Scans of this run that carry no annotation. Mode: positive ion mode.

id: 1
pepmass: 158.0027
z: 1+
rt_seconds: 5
moz: [55.935, 78.997, 97.008, 106.992, 125.002, 125.961, 128.951, 135.945, 146.961, 153.956]
intensity: [11, 10, 45, 47, 100, 3, 12, 6, 7, 4]

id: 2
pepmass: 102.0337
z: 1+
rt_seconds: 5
moz: [55.055, 56.965, 60.045, 60.958, 70.013, 78.997, 79.018, 84.960, 88.023, 97.007]
intensity: [2, 100, 5, 2, 8, 3, 48, 22, 21, 20]

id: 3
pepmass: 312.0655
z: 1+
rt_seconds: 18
moz: [90.977, 104.008, 104.992, 146.019, 176.008, 176.066, 188.029, 206.041, 226.069, 244.079]
intensity: [6, 28, 67, 30, 14, 11, 11, 9, 10, 100]

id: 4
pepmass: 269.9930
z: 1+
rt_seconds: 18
moz: [104.992, 116.992, 134.019, 135.003, 140.068, 150.985, 165.001, 165.013, 203.052, 225.035]
intensity: [11, 6, 100, 23, 3, 3, 7, 3, 8, 3]

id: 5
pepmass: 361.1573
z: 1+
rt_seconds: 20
moz: [140.068, 184.045, 226.092, 230.018, 241.104, 254.017, 255.020, 272.029, 273.030, 333.051]
intensity: [100, 10, 7, 6, 9, 11, 9, 34, 22, 5]

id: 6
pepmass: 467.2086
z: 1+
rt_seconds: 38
moz: [129.043, 227.201, 228.204, 305.156, 306.160, 320.842, 392.345, 430.849, 467.210]
intensity: [2, 3, 2, 39, 2, 2, 2, 2, 100]

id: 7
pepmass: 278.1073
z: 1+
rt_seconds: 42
moz: [116.071, 136.076, 213.923, 214.145, 233.069, 236.949, 259.115, 260.119, 260.149, 278.108]
intensity: [9, 10, 16, 6, 6, 19, 100, 25, 6, 6]

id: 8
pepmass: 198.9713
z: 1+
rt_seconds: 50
moz: [84.960, 106.992, 110.071, 125.002, 156.974, 158.003, 174.985, 175.955, 175.984, 176.980]
intensity: [13, 5, 5, 10, 8, 4, 100, 5, 8, 16]

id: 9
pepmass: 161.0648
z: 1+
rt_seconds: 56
moz: [56.965, 72.937, 84.960, 90.948, 102.970, 113.964, 120.981, 131.974, 139.052, 161.064]
intensity: [11, 15, 100, 12, 23, 71, 12, 36, 14, 16]

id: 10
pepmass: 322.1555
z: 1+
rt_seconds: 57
moz: [277.093, 303.141, 304.144, 305.146, 322.155]
intensity: [2, 100, 29, 2, 16]

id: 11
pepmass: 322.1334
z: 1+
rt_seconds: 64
moz: [207.054, 233.069, 277.094, 303.141, 304.144]
intensity: [3, 3, 3, 100, 25]

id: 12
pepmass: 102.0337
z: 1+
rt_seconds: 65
moz: [56.965, 60.045, 60.958, 70.013, 79.018, 84.960, 88.023, 97.007]
intensity: [100, 4, 2, 10, 53, 13, 18, 4]

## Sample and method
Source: Homo sapiens
Acquired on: Q Exactive
Study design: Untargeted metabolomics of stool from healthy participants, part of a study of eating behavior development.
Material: stool
Clinical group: healthy
Method: C18 RP-UHPLC, Q Exactive, positive mode
Extract: ethanol-water (9:1)
Dataset: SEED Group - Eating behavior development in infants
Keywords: Metabolomics
